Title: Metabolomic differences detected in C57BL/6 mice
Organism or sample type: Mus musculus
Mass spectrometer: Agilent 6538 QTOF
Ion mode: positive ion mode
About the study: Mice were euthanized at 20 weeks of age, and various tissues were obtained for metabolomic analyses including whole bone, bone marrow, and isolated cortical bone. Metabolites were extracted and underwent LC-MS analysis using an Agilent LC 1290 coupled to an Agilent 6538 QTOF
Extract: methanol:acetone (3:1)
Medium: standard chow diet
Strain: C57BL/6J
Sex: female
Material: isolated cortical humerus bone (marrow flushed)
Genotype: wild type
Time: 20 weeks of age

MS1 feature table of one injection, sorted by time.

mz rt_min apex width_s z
213.139 3.32 2.5e3 16 -
1061.669 3.32 2.4e3 18 -
354.984 3.32 2.0e3 16 -
817.427 3.32 1.7e3 11 -
316.132 3.32 1.4e3 8 -
576.326 3.35 4.9e3 22 -
585.866 3.35 4.1e3 18 -
551.820 3.35 3.9e3 20 -
583.973 3.35 3.9e3 15 -
558.301 3.35 3.8e3 16 2
687.309 3.35 2.4e3 10 -
347.164 3.35 2.0e3 19 -
531.857 3.35 1.5e3 15 -
1008.782 3.35 1.5e3 22 -
1033.786 3.35 1.3e3 20 -
498.992 3.37 7.7e3 33 -
566.979 3.37 5.6e3 33 -
545.815 3.37 3.7e3 11 -
547.840 3.37 3.1e3 19 -
540.984 3.37 2.6e3 14 -
285.006 3.37 2.4e3 16 -
164.925 3.37 2.3e3 12 -
991.794 3.37 2.2e3 22 -
719.945 3.37 2.0e3 44 -
736.831 3.37 2.0e3 19 -
489.882 3.37 1.8e3 29 -
872.909 3.37 1.6e3 7 -
547.263 3.37 1.4e3 8 -
168.133 3.37 1.4e3 14 -
965.793 3.37 1.4e3 25 -
548.353 3.39 6.5e3 15 1
352.988 3.39 6.1e3 45 -
131.959 3.39 5.7e3 52 -
176.141 3.39 5.5e3 68 -
278.225 3.39 3.7e3 23 -
521.331 3.39 3.5e3 7 -
378.992 3.39 2.2e3 29 -
1074.747 3.39 1.5e3 14 -
608.969 3.41 5.4e3 23 -
589.339 3.41 5.0e3 12 -
502.003 3.41 3.0e3 44 -
282.032 3.41 1.7e3 11 -
188.141 3.41 1.4e3 12 -
432.007 3.41 1.3e3 19 -
1168.732 3.41 1.3e3 5 -
553.308 3.44 7.5e3 15 2
561.865 3.44 7.3e3 14 2
620.402 3.44 7.0e3 22 2
540.878 3.44 5.2e3 25 -
578.306 3.44 3.7e3 20 -
296.038 3.44 2.7e3 42 -
560.292 3.44 2.7e3 18 2
761.829 3.44 2.2e3 23 -
555.855 3.44 2.1e3 10 -
1059.777 3.44 1.8e3 22 -
940.794 3.44 1.6e3 31 -
259.114 3.44 1.5e3 14 -
606.389 3.46 5.1e3 16 1
603.335 3.46 4.6e3 20 2
567.833 3.46 4.2e3 16 -
488.967 3.46 3.4e3 26 -
628.895 3.46 2.6e3 18 -
692.927 3.46 2.5e3 16 -
650.399 3.46 2.5e3 8 1
913.778 3.46 2.3e3 27 -
586.363 3.46 2.2e3 10 -
569.848 3.46 2.0e3 10 -
974.799 3.46 1.9e3 23 -
359.229 3.46 1.9e3 11 -
1100.764 3.46 1.4e3 12 -
1236.723 3.46 1.3e3 11 -
121.964 3.46 1.3e3 14 -
608.866 3.48 6.5e3 19 -
838.824 3.48 3.5e3 8 -
787.831 3.48 3.1e3 26 -
614.880 3.48 2.8e3 14 -
855.818 3.48 2.6e3 33 -
641.833 3.48 2.5e3 11 -
871.797 3.48 2.3e3 25 1
328.059 3.48 2.2e3 10 -
614.379 3.48 2.1e3 10 -
906.814 3.48 2.1e3 29 -
213.144 3.48 2.1e3 16 -
163.130 3.48 2.0e3 12 -
306.078 3.48 1.9e3 10 -
437.874 3.48 1.9e3 7 -
1042.787 3.48 1.6e3 19 -
930.764 3.48 1.5e3 22 -
1211.733 3.48 1.4e3 8 -
596.826 3.50 7.9e3 18 2
702.859 3.50 4.9e3 18 -
770.841 3.50 4.5e3 20 -
369.379 3.50 3.9e3 35 -
622.336 3.50 3.6e3 11 2
718.835 3.50 3.4e3 20 -
786.826 3.50 3.2e3 14 -
661.372 3.50 3.2e3 20 2
828.802 3.50 3.1e3 18 -
709.819 3.50 2.8e3 16 -
669.357 3.50 2.7e3 19 2
589.846 3.50 2.6e3 15 -
133.956 3.50 2.6e3 75 -
582.856 3.50 2.4e3 12 -
803.813 3.50 2.4e3 23 1
812.830 3.50 2.4e3 22 -
923.805 3.50 2.3e3 33 -
463.873 3.50 2.2e3 16 -
1007.767 3.50 1.7e3 19 -
997.743 3.50 1.6e3 15 -
759.384 3.50 1.6e3 11 -
1133.712 3.50 1.6e3 11 -
389.243 3.50 1.6e3 7 -
1110.771 3.50 1.5e3 20 -
421.903 3.50 1.4e3 10 -
556.856 3.53 5.4e3 23 -
692.827 3.53 5.1e3 15 -
625.854 3.53 4.9e3 18 -
580.315 3.53 4.9e3 12 -
598.842 3.53 4.6e3 10 1
472.898 3.53 4.5e3 26 -
634.865 3.53 4.1e3 30 -
467.242 3.53 4.1e3 11 -
676.854 3.53 3.9e3 18 -
600.323 3.53 3.7e3 33 -
391.188 3.53 3.5e3 10 -
693.843 3.53 2.8e3 27 -
744.839 3.53 2.6e3 8 -
896.790 3.53 2.6e3 18 -
922.799 3.53 2.3e3 19 -
735.821 3.53 2.3e3 10 -
870.788 3.53 2.3e3 16 -
759.393 3.53 2.3e3 10 -
514.872 3.53 2.3e3 15 -
845.791 3.53 2.2e3 22 1
667.837 3.53 2.0e3 14 -
981.767 3.53 2.0e3 25 -
1075.752 3.53 1.9e3 8 1
990.786 3.53 1.8e3 14 -
190.155 3.53 1.8e3 29 -
604.814 3.53 1.7e3 7 -
955.763 3.53 1.7e3 22 -
626.838 3.53 1.7e3 11 -
861.770 3.53 1.6e3 25 1
948.806 3.53 1.6e3 16 -
1159.723 3.53 1.5e3 7 -
887.772 3.53 1.5e3 18 -
1023.751 3.53 1.4e3 15 -
1185.724 3.53 1.3e3 18 -
1006.769 3.53 1.3e3 10 -
259.108 3.53 1.3e3 11 -
598.331 3.55 5.6e3 15 2
617.357 3.55 5.3e3 14 2
715.361 3.55 4.9e3 29 1
624.837 3.55 4.8e3 18 -
719.843 3.55 4.7e3 29 -
760.812 3.55 4.3e3 16 -
442.222 3.55 4.2e3 10 -
625.350 3.55 3.8e3 14 -
174.934 3.55 3.4e3 23 -
446.886 3.55 3.3e3 10 -
321.111 3.55 3.3e3 25 -
617.867 3.55 3.2e3 15 -
777.799 3.55 2.9e3 14 -
964.776 3.55 2.6e3 10 -
731.337 3.55 2.3e3 16 -
939.787 3.55 2.2e3 20 -
802.797 3.55 2.1e3 18 -
1032.765 3.55 1.9e3 19 -
844.785 3.55 1.9e3 16 -
530.855 3.55 1.9e3 7 -
938.778 3.55 1.7e3 15 -
886.762 3.55 1.6e3 7 -
369.887 3.55 1.5e3 8 -
420.882 3.57 7.9e3 14 -
135.102 3.57 6.3e3 34 -
592.383 3.57 4.8e3 4 -
565.845 3.57 4.0e3 15 -
818.770 3.57 2.3e3 12 -
171.091 3.57 2.2e3 10 -
750.783 3.57 2.2e3 8 -
402.180 3.57 1.9e3 10 -
250.196 3.57 1.7e3 22 -
1121.669 3.57 1.3e3 8 -
140.103 3.57 1.3e3 15 -
300.211 3.60 7.5e3 5 -
106.062 3.60 5.0e3 23 -
278.231 3.60 4.1e3 10 -
111.088 3.60 3.7e3 38 -
1105.693 3.60 2.9e3 8 -
216.145 3.60 2.9e3 14 -
350.164 3.60 2.7e3 5 -
344.861 3.60 2.3e3 27 -
639.360 3.60 2.3e3 8 -
296.145 3.60 1.7e3 11 -
107.070 3.62 7.1e3 75 -
642.415 3.62 5.7e3 18 2
155.050 3.62 5.2e3 11 -
1109.671 3.62 5.0e3 8 1
117.045 3.62 4.6e3 38 -
518.738 3.62 4.2e3 12 -
